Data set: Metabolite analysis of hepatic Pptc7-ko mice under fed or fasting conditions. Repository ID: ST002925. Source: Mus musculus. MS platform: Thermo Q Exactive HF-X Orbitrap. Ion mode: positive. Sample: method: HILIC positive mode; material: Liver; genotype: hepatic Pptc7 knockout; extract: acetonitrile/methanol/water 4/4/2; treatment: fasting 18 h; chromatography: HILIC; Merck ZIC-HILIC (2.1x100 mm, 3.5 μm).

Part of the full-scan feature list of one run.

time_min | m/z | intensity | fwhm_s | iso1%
0.78 | 120.9663 | 1.2e6 | 57 | -
0.78 | 172.1329 | 5.6e5 | 4 | -
0.78 | 501.3525 | 3.8e5 | 4 | -
0.79 | 247.1147 | 1.4e6 | 13 | -
0.79 | 219.1124 | 1.4e6 | 3 | -
0.79 | 457.1804 | 9.3e5 | 23 | -
0.79 | 202.0858 | 7.5e5 | 4 | -
0.79 | 569.1464 | 4.7e5 | 4 | -
0.79 | 633.3161 | 4.6e5 | 3 | -
0.79 | 735.3329 | 3.4e5 | 9 | -
0.80 | 409.1611 | 3.7e5 | 3 | -
0.81 | 726.4605 | 9.4e5 | 11 | 48
0.81 | 163.0864 | 8.5e5 | 3 | -
0.81 | 72.0813 | 4.9e5 | 9 | -
0.82 | 122.9660 | 2.5e6 | 7 | -
0.82 | 686.4376 | 2.4e6 | 14 | 27
0.82 | 469.3262 | 1.2e6 | 4 | 23
0.82 | 460.3774 | 5.4e5 | 4 | -
0.82 | 457.3263 | 4.4e5 | 3 | -
0.83 | 659.3886 | 1.2e6 | 3 | 45
0.83 | 620.4365 | 8.1e5 | 5 | 52
0.83 | 722.5083 | 7.0e5 | 17 | -
0.83 | 907.6302 | 6.7e5 | 2 | -
0.83 | 610.2997 | 6.4e5 | 4 | -
0.83 | 165.0505 | 3.7e5 | 11 | -
0.83 | 983.5745 | 3.6e5 | 8 | -
0.84 | 196.0965 | 3.8e6 | 5 | 12
0.84 | 79.9902 | 3.2e6 | 3 | -
0.84 | 136.0754 | 8.1e5 | 5 | -
0.84 | 232.1903 | 6.9e5 | 4 | -
0.84 | 170.1172 | 6.1e5 | 10 | -
0.84 | 137.0595 | 5.3e5 | 4 | -
0.84 | 179.0700 | 3.7e5 | 4 | -
0.84 | 505.3108 | 3.6e5 | 3 | -
0.85 | 123.1436 | 3.6e6 | 7 | -
0.85 | 214.1797 | 1.9e6 | 5 | 12
0.85 | 212.1488 | 8.7e5 | 4 | -
0.85 | 102.0917 | 6.3e5 | 3 | -
0.85 | 250.1099 | 5.7e5 | 3 | -
0.85 | 116.1070 | 4.0e5 | 15 | -
0.85 | 337.2729 | 1.5e6 | 5 | 30
0.85 | 272.0921 | 1.1e6 | 5 | -
0.85 | 233.0781 | 8.1e5 | 4 | -
0.85 | 248.0381 | 8.0e5 | 3 | -
0.85 | 795.5117 | 5.7e5 | 2 | -
0.85 | 200.0889 | 3.7e5 | 10 | -
0.85 | 453.2947 | 3.4e5 | 2 | -
0.86 | 119.0604 | 3.9e6 | 4 | 14
0.86 | 721.5053 | 1.4e6 | 16 | -
0.86 | 125.0707 | 1.4e6 | 10 | -
0.86 | 339.2887 | 1.1e6 | 4 | -
0.86 | 716.4144 | 1.0e6 | 6 | 48
0.86 | 446.3621 | 6.1e5 | 5 | -
0.86 | 694.4947 | 5.9e5 | 4 | -
0.86 | 223.1413 | 5.8e5 | 4 | -
0.86 | 226.0562 | 5.0e5 | 3 | -
0.86 | 358.2218 | 4.0e5 | 3 | -
0.86 | 710.5160 | 3.9e5 | 2 | -
0.86 | 89.0713 | 3.7e5 | 13 | -
0.87 | 439.1697 | 6.1e5 | 5 | -
0.87 | 231.1699 | 3.8e5 | 3 | -
0.87 | 168.1228 | 3.7e5 | 3 | -
0.87 | 129.1021 | 3.6e5 | 26 | -
0.88 | 256.1749 | 2.7e6 | 4 | -
0.88 | 138.0911 | 2.0e6 | 6 | -
0.88 | 277.1043 | 1.1e6 | 4 | -
0.88 | 912.5379 | 5.8e5 | 7 | -
0.88 | 449.3477 | 5.4e5 | 5 | -
0.88 | 263.1206 | 4.0e5 | 3 | -
0.89 | 266.1721 | 3.0e6 | 5 | 17
0.89 | 79.0418 | 1.8e6 | 4 | -
0.89 | 96.0447 | 1.2e6 | 17 | -
0.89 | 477.1435 | 9.6e5 | 4 | -
0.89 | 499.3371 | 8.7e5 | 5 | -
0.89 | 409.1824 | 6.1e5 | 9 | -
0.89 | 78.0341 | 5.0e5 | 4 | -
0.89 | 230.1393 | 4.5e5 | 7 | -
0.89 | 122.0473 | 4.0e5 | 12 | -
0.90 | 123.3900 | 2.4e6 | 4 | -
0.90 | 122.7213 | 2.2e6 | 4 | -
0.90 | 108.0558 | 1.8e6 | 12 | -
0.90 | 475.1464 | 1.6e6 | 4 | -
0.90 | 231.0720 | 1.2e6 | 3 | -
0.90 | 373.0783 | 5.8e5 | 3 | -
0.90 | 722.5530 | 5.8e5 | 2 | -
0.90 | 156.0400 | 5.1e5 | 3 | -
0.90 | 375.0755 | 3.5e5 | 4 | -
0.91 | 74.0970 | 1.3e6 | 17 | -
0.91 | 188.0663 | 7.6e5 | 3 | -
0.91 | 499.1912 | 4.4e5 | 4 | -
0.91 | 913.5401 | 4.2e5 | 9 | -
0.91 | 243.1200 | 3.7e5 | 3 | -
0.91 | 230.2475 | 3.5e5 | 7 | -
0.92 | 300.2010 | 3.5e6 | 3 | 12
0.92 | 79.0217 | 3.1e6 | 12 | -
0.92 | 305.1564 | 3.1e6 | 3 | 14
0.92 | 283.1745 | 2.5e6 | 3 | -
0.92 | 97.0399 | 8.5e5 | 3 | -
0.92 | 143.0813 | 8.2e5 | 11 | -
0.93 | 79.9902 | 3.4e6 | 6 | -
0.93 | 381.1300 | 8.7e5 | 5 | -
0.93 | 343.1744 | 7.4e5 | 5 | -
0.93 | 360.2008 | 4.8e5 | 4 | -
0.93 | 441.3314 | 1.2e6 | 4 | -
0.93 | 650.5219 | 4.0e5 | 5 | -
0.93 | 830.4954 | 4.0e5 | 2 | -
0.93 | 120.0479 | 3.8e5 | 11 | -
0.93 | 859.5279 | 3.7e5 | 28 | -
0.93 | 614.4823 | 3.6e5 | 17 | -
0.94 | 118.0652 | 1.0e6 | 6 | -
0.95 | 407.1990 | 1.5e6 | 3 | -
0.95 | 197.1195 | 6.0e5 | 5 | -
0.95 | 473.2138 | 5.1e5 | 2 | -
0.95 | 121.0318 | 4.8e5 | 5 | -
0.95 | 369.3471 | 4.6e5 | 6 | -
0.95 | 179.0854 | 4.5e5 | 5 | -
0.95 | 784.5149 | 3.5e5 | 5 | -
0.95 | 379.0885 | 3.5e5 | 3 | -
0.96 | 197.4463 | 2.3e6 | 3 | -
0.96 | 198.8124 | 2.2e6 | 3 | 19
0.96 | 728.3931 | 2.1e6 | 6 | 36
0.96 | 210.0790 | 1.9e6 | 3 | -
0.96 | 344.2272 | 1.8e6 | 4 | -
0.96 | 496.2694 | 1.2e6 | 4 | 29
0.96 | 548.2341 | 1.2e6 | 3 | 26
0.96 | 107.0856 | 1.1e6 | 3 | -
0.96 | 349.1827 | 9.6e5 | 3 | -
0.96 | 165.0697 | 9.5e5 | 5 | -
0.96 | 626.2611 | 9.5e5 | 3 | -
0.96 | 209.1016 | 6.3e5 | 4 | -
0.96 | 327.2007 | 6.2e5 | 5 | -
0.96 | 983.5753 | 6.2e5 | 5 | 73
0.96 | 491.0852 | 5.4e5 | 5 | -
0.96 | 111.0442 | 4.4e5 | 4 | -
0.96 | 643.1830 | 4.3e5 | 4 | -
0.96 | 103.0419 | 3.8e5 | 4 | -
0.96 | 641.1859 | 3.6e5 | 4 | -
0.97 | 627.2575 | 4.3e6 | 4 | 33
0.97 | 222.1273 | 4.1e6 | 5 | 22
0.97 | 165.0754 | 1.9e6 | 4 | -
0.97 | 316.1749 | 1.2e6 | 4 | -
0.97 | 81.0452 | 9.0e5 | 11 | -
0.97 | 362.1563 | 8.4e5 | 4 | -
0.97 | 643.2314 | 7.6e5 | 4 | -
0.97 | 406.1077 | 7.3e5 | 3 | -
0.97 | 176.1069 | 7.2e5 | 4 | -
0.97 | 129.0546 | 6.6e5 | 4 | -
0.97 | 147.0650 | 5.5e5 | 3 | -
0.97 | 735.3337 | 4.8e5 | 3 | -
0.97 | 83.0496 | 4.5e5 | 6 | -
0.97 | 335.1991 | 4.5e5 | 9 | -
0.98 | 790.4507 | 2.4e6 | 9 | -
0.98 | 166.0773 | 1.1e6 | 5 | -
0.98 | 239.1539 | 7.0e5 | 5 | -
0.98 | 888.5646 | 4.3e5 | 5 | -
0.98 | 120.0808 | 4.3e5 | 8 | -
0.98 | 130.0651 | 4.0e5 | 9 | -
0.99 | 98.0716 | 6.1e5 | 3 | -
1.01 | 102.0552 | 2.4e6 | 9 | -
1.01 | 791.4542 | 1.4e6 | 7 | 31
1.01 | 355.3311 | 5.9e5 | 6 | -
1.01 | 310.2096 | 5.3e5 | 3 | -
1.01 | 808.4812 | 5.0e5 | 22 | -
1.01 | 208.1693 | 4.1e5 | 15 | -
1.01 | 537.2593 | 3.7e5 | 3 | -
1.01 | 203.1385 | 1.4e6 | 7 | -
1.01 | 388.2533 | 9.6e5 | 8 | 24
1.01 | 217.1544 | 6.2e5 | 4 | -
1.01 | 307.1145 | 4.1e5 | 4 | -
1.02 | 230.1748 | 5.3e5 | 9 | -
1.03 | 212.1642 | 8.4e5 | 11 | -
1.03 | 252.1566 | 4.5e5 | 22 | -
1.04 | 266.1722 | 3.5e6 | 9 | 14
1.04 | 134.0811 | 2.4e6 | 9 | 7
1.04 | 198.1847 | 9.7e5 | 18 | -
1.04 | 180.1742 | 5.7e5 | 17 | -
1.04 | 139.0500 | 4.8e5 | 6 | -
1.07 | 213.1051 | 3.5e5 | 7 | -
1.07 | 458.2895 | 3.5e5 | 8 | -
1.08 | 154.0497 | 2.0e6 | 6 | 8
1.08 | 166.0973 | 3.5e5 | 24 | -
1.09 | 177.0656 | 3.5e6 | 6 | 10
1.09 | 200.0889 | 5.5e5 | 7 | -
1.09 | 416.2273 | 4.0e5 | 6 | -
1.10 | 383.1436 | 1.3e6 | 10 | 17
1.10 | 960.5416 | 1.0e6 | 7 | 66
1.10 | 235.1669 | 9.7e5 | 5 | 24
1.10 | 712.2999 | 8.9e5 | 5 | 33
1.10 | 469.3265 | 8.8e5 | 6 | 32
1.10 | 136.0392 | 7.2e5 | 7 | -
1.10 | 245.0587 | 6.3e5 | 10 | -
1.11 | 332.3155 | 5.6e5 | 40 | -
1.11 | 268.1515 | 4.8e5 | 7 | -
1.12 | 247.1148 | 2.2e6 | 8 | 10
1.12 | 603.5341 | 6.8e5 | 6 | 43
1.12 | 446.2529 | 5.9e5 | 46 | -
1.12 | 225.1331 | 5.2e5 | 7 | -
1.12 | 337.1248 | 3.6e5 | 9 | -
1.12 | 422.3199 | 3.5e5 | 35 | -
1.12 | 270.1672 | 3.4e5 | 12 | -
1.13 | 460.2685 | 2.4e6 | 44 | 30
1.13 | 577.5185 | 1.4e6 | 7 | 42
1.13 | 575.5025 | 8.4e5 | 11 | -
1.13 | 432.2797 | 8.2e5 | 7 | 24
1.13 | 771.5129 | 4.8e5 | 6 | 58
1.14 | 150.0548 | 8.6e5 | 13 | -
1.14 | 100.0760 | 4.5e5 | 98 | -
1.15 | 549.1832 | 1.3e6 | 9 | 24
1.15 | 395.1670 | 1.1e6 | 11 | 22
1.15 | 298.1677 | 3.8e5 | 8 | -
1.15 | 602.4043 | 3.5e5 | 6 | -
1.16 | 222.1155 | 1.6e6 | 9 | -
1.16 | 168.0653 | 1.6e6 | 13 | -
1.16 | 112.0507 | 8.4e5 | 14 | -
1.16 | 453.2952 | 8.4e5 | 8 | 27
1.16 | 256.0745 | 6.8e5 | 9 | -
1.16 | 576.5063 | 4.3e5 | 9 | -
1.16 | 223.1050 | 4.2e5 | 8 | -
1.16 | 865.5349 | 3.9e5 | 8 | -
1.19 | 296.0984 | 3.8e6 | 10 | 11
1.19 | 664.2968 | 1.8e6 | 9 | 40
1.20 | 181.1068 | 2.2e6 | 10 | -
1.20 | 251.0900 | 8.4e5 | 9 | -
1.20 | 219.0626 | 8.0e5 | 9 | -
1.20 | 476.3057 | 6.8e5 | 9 | -
1.20 | 165.0507 | 3.6e5 | 34 | -
1.21 | 167.0814 | 3.8e5 | 18 | -
1.22 | 912.5382 | 3.3e6 | 9 | 61
1.22 | 392.2113 | 9.5e5 | 7 | 33
1.22 | 183.1126 | 4.4e5 | 9 | -
1.22 | 291.1194 | 4.1e5 | 8 | -
1.23 | 146.9801 | 2.4e6 | 56 | 7
1.23 | 189.1231 | 5.9e5 | 7 | -
1.23 | 242.1054 | 4.8e5 | 8 | -
1.23 | 277.1253 | 3.5e5 | 18 | -
1.25 | 288.1490 | 1.3e6 | 6 | 19
1.28 | 485.3578 | 3.4e5 | 5 | -
1.30 | 384.7713 | 1.4e6 | 7 | 43
1.30 | 256.8499 | 6.2e5 | 6 | 62
1.32 | 520.3322 | 4.8e5 | 11 | -
1.33 | 305.2877 | 3.7e5 | 35 | -
1.33 | 494.2665 | 4.9e5 | 7 | 38
1.34 | 687.4413 | 4.9e5 | 29 | -
1.34 | 166.0973 | 4.5e5 | 19 | -
1.35 | 731.4902 | 5.2e5 | 6 | -
1.35 | 474.3576 | 3.5e5 | 9 | -
1.36 | 69.0453 | 2.6e6 | 16 | -
1.38 | 421.3165 | 1.4e6 | 51 | -
1.38 | 496.2723 | 1.3e6 | 12 | 27
1.38 | 694.4948 | 1.0e6 | 41 | -
1.38 | 357.1987 | 6.8e5 | 6 | -
1.38 | 154.0860 | 5.7e5 | 14 | -
1.39 | 558.2465 | 3.6e5 | 19 | -
1.42 | 518.3115 | 5.8e5 | 9 | -
1.44 | 564.3580 | 4.3e5 | 12 | -
1.51 | 172.0400 | 3.6e5 | 22 | -
1.53 | 708.5105 | 3.7e6 | 47 | 48
1.53 | 522.2853 | 3.3e6 | 17 | -
1.53 | 680.4790 | 2.9e6 | 62 | -
1.53 | 482.2930 | 1.7e6 | 17 | 31
1.53 | 167.0925 | 1.0e6 | 14 | -
1.53 | 187.1438 | 6.4e5 | 16 | -
1.53 | 666.4623 | 5.1e5 | 39 | -
1.53 | 695.4982 | 4.6e5 | 26 | -
1.54 | 457.1803 | 2.0e6 | 12 | 20
1.54 | 608.3923 | 5.0e5 | 35 | -
1.55 | 402.2631 | 1.4e6 | 8 | -
1.56 | 104.0709 | 9.9e5 | 10 | -
1.56 | 113.0711 | 8.4e5 | 13 | -
1.57 | 150.0581 | 7.2e5 | 10 | -
1.57 | 190.0196 | 4.0e5 | 42 | -
1.58 | 86.0605 | 6.5e5 | 22 | -
1.58 | 403.2667 | 4.0e5 | 10 | -
1.59 | 107.9670 | 2.2e6 | 57 | -
1.59 | 192.1227 | 5.9e5 | 11 | -
1.59 | 208.9180 | 5.8e5 | 17 | -
1.59 | 311.2113 | 5.0e5 | 7 | 22
1.59 | 174.1123 | 4.7e5 | 22 | -
1.59 | 277.9216 | 3.7e5 | 13 | -
1.60 | 148.9932 | 2.5e6 | 48 | -
1.60 | 139.9144 | 1.5e6 | 97 | -
1.61 | 192.9442 | 5.2e5 | 10 | -
1.61 | 235.9127 | 3.7e5 | 8 | -
1.61 | 233.9144 | 3.7e5 | 13 | -
1.62 | 500.3034 | 2.3e6 | 17 | 31
1.62 | 544.2672 | 1.4e6 | 17 | 29
1.62 | 523.2886 | 9.3e5 | 17 | -
1.62 | 517.3300 | 8.0e5 | 15 | 30
1.62 | 538.2591 | 4.8e5 | 18 | -
1.62 | 248.1852 | 4.1e5 | 12 | -
1.62 | 164.9671 | 4.0e5 | 65 | -
1.62 | 293.8951 | 3.9e5 | 18 | -
1.62 | 560.2406 | 3.7e5 | 15 | -
1.64 | 307.2010 | 3.9e5 | 10 | -
1.64 | 261.1992 | 3.5e5 | 7 | -
1.65 | 289.2562 | 8.0e5 | 50 | -
1.66 | 140.0817 | 3.5e5 | 18 | -
1.68 | 536.2646 | 8.1e5 | 21 | -
1.68 | 270.1670 | 4.7e5 | 6 | -
1.69 | 285.2532 | 5.7e5 | 7 | -
1.71 | 531.3090 | 8.7e5 | 15 | -
1.73 | 210.0614 | 9.2e5 | 10 | -
1.73 | 262.2372 | 3.6e5 | 29 | -
1.73 | 293.1905 | 3.4e5 | 6 | -
1.75 | 148.0966 | 4.1e6 | 10 | 7
1.75 | 384.7712 | 4.1e6 | 5 | 53
1.75 | 256.8499 | 2.0e6 | 5 | 51
1.75 | 291.1408 | 4.9e5 | 9 | -
1.75 | 277.1253 | 6.7e5 | 11 | -
1.75 | 245.2219 | 5.4e5 | 7 | -
1.76 | 130.0862 | 3.5e6 | 11 | 7
1.76 | 463.2696 | 5.8e5 | 53 | -
1.77 | 182.0843 | 1.8e6 | 10 | -
1.79 | 120.0656 | 2.4e6 | 7 | 5
1.80 | 434.7793 | 5.0e5 | 21 | -
1.82 | 560.2621 | 1.1e6 | 52 | -
1.82 | 183.0683 | 1.1e6 | 20 | -
1.83 | 205.0502 | 8.7e5 | 12 | -
1.84 | 539.2834 | 7.9e5 | 51 | -
1.85 | 90.0554 | 2.0e6 | 5 | -
1.85 | 206.0657 | 3.8e5 | 57 | -
1.88 | 90.0554 | 2.1e6 | 4 | -
1.88 | 74.0970 | 1.5e6 | 57 | -
1.88 | 88.0761 | 1.2e6 | 62 | -
1.88 | 116.0707 | 8.6e5 | 25 | -
1.90 | 116.1071 | 5.4e5 | 35 | -
1.92 | 214.1409 | 1.5e6 | 11 | -
1.92 | 74.0606 | 9.7e5 | 11 | -
1.92 | 125.0903 | 3.7e5 | 47 | -
1.93 | 796.5261 | 1.3e6 | 10 | 57
1.93 | 98.0967 | 6.5e5 | 12 | -
1.94 | 480.2770 | 4.2e6 | 27 | 30
1.94 | 538.2802 | 2.6e6 | 56 | -
1.94 | 516.2984 | 9.3e5 | 51 | -
1.94 | 444.3826 | 9.0e5 | 6 | 24
1.94 | 548.2839 | 8.5e5 | 10 | 31
1.94 | 142.1225 | 8.1e5 | 43 | -
1.94 | 499.2909 | 5.5e5 | 17 | -
1.94 | 270.0823 | 4.8e5 | 14 | -
1.94 | 760.4412 | 4.2e5 | 6 | 49
1.95 | 188.0737 | 5.2e5 | 33 | -
1.95 | 173.0667 | 4.2e5 | 18 | -
1.96 | 74.0969 | 1.5e6 | 4 | -
1.96 | 102.0552 | 6.4e5 | 10 | -
1.97 | 194.1635 | 7.5e5 | 11 | -
1.97 | 130.0498 | 3.8e5 | 7 | -
1.98 | 498.2876 | 1.6e6 | 37 | -
1.98 | 175.1519 | 9.5e5 | 11 | -
1.98 | 180.1015 | 4.2e5 | 9 | -
1.99 | 246.1518 | 4.3e6 | 15 | 14
1.99 | 212.0583 | 3.2e6 | 11 | -
1.99 | 533.3248 | 2.2e6 | 37 | 27
1.99 | 462.2662 | 2.1e6 | 54 | -
1.99 | 156.1381 | 1.3e6 | 13 | 12
1.99 | 420.2371 | 7.0e5 | 5 | 28
1.99 | 234.0402 | 6.1e5 | 9 | -
1.99 | 514.2824 | 5.5e5 | 13 | 30
1.99 | 809.5208 | 4.6e5 | 6 | 48
1.99 | 192.3326 | 4.6e5 | 3 | -
1.99 | 908.5973 | 3.4e5 | 5 | -
2.00 | 370.2941 | 6.6e5 | 10 | 30
2.00 | 219.1335 | 3.9e5 | 10 | -
2.00 | 341.2216 | 3.4e5 | 10 | -
2.01 | 90.0917 | 5.8e5 | 197 | -
2.01 | 152.0374 | 4.6e5 | 12 | -
2.02 | 165.1132 | 6.4e5 | 51 | -
2.04 | 137.0586 | 1.8e6 | 20 | -
2.04 | 177.0880 | 1.6e6 | 21 | -
2.04 | 74.0970 | 1.5e6 | 6 | -
2.04 | 129.0658 | 6.0e5 | 8 | -
2.06 | 71.0609 | 1.1e6 | 35 | -
2.07 | 550.2652 | 2.3e6 | 19 | 34
2.07 | 430.3671 | 1.4e6 | 9 | 30
2.07 | 210.0869 | 4.3e5 | 31 | -
2.07 | 887.5623 | 3.9e5 | 10 | 54
2.08 | 102.0915 | 4.8e5 | 5 | -
2.09 | 166.0972 | 6.1e5 | 45 | -
2.09 | 127.0865 | 3.4e5 | 19 | -
2.10 | 521.3343 | 1.3e6 | 4 | 28
2.10 | 302.1954 | 7.7e5 | 5 | -
2.10 | 346.2732 | 7.4e5 | 11 | 29
2.10 | 234.1026 | 5.1e5 | 12 | -
2.10 | 176.0737 | 4.1e5 | 19 | -
2.10 | 904.5888 | 4.0e5 | 36 | -
2.11 | 211.1172 | 7.7e5 | 14 | -
2.11 | 232.1361 | 4.2e5 | 12 | -
2.12 | 356.3515 | 2.4e6 | 10 | -
2.12 | 270.1226 | 5.8e5 | 8 | -
2.13 | 128.1069 | 9.8e5 | 46 | -
2.14 | 190.0531 | 4.4e5 | 20 | -
2.15 | 357.3549 | 6.3e5 | 9 | -
2.16 | 212.0948 | 1.4e6 | 156 | -
2.16 | 585.3736 | 1.1e6 | 8 | 31
2.16 | 318.1920 | 3.4e5 | 40 | -
2.16 | 358.3673 | 1.6e6 | 8 | 24
2.16 | 293.1902 | 1.4e6 | 11 | 38
2.18 | 98.0716 | 8.3e5 | 6 | -
2.18 | 81.9883 | 4.3e5 | 82 | -
2.18 | 748.5258 | 4.1e5 | 35 | -
2.19 | 79.9902 | 4.4e6 | 336 | -
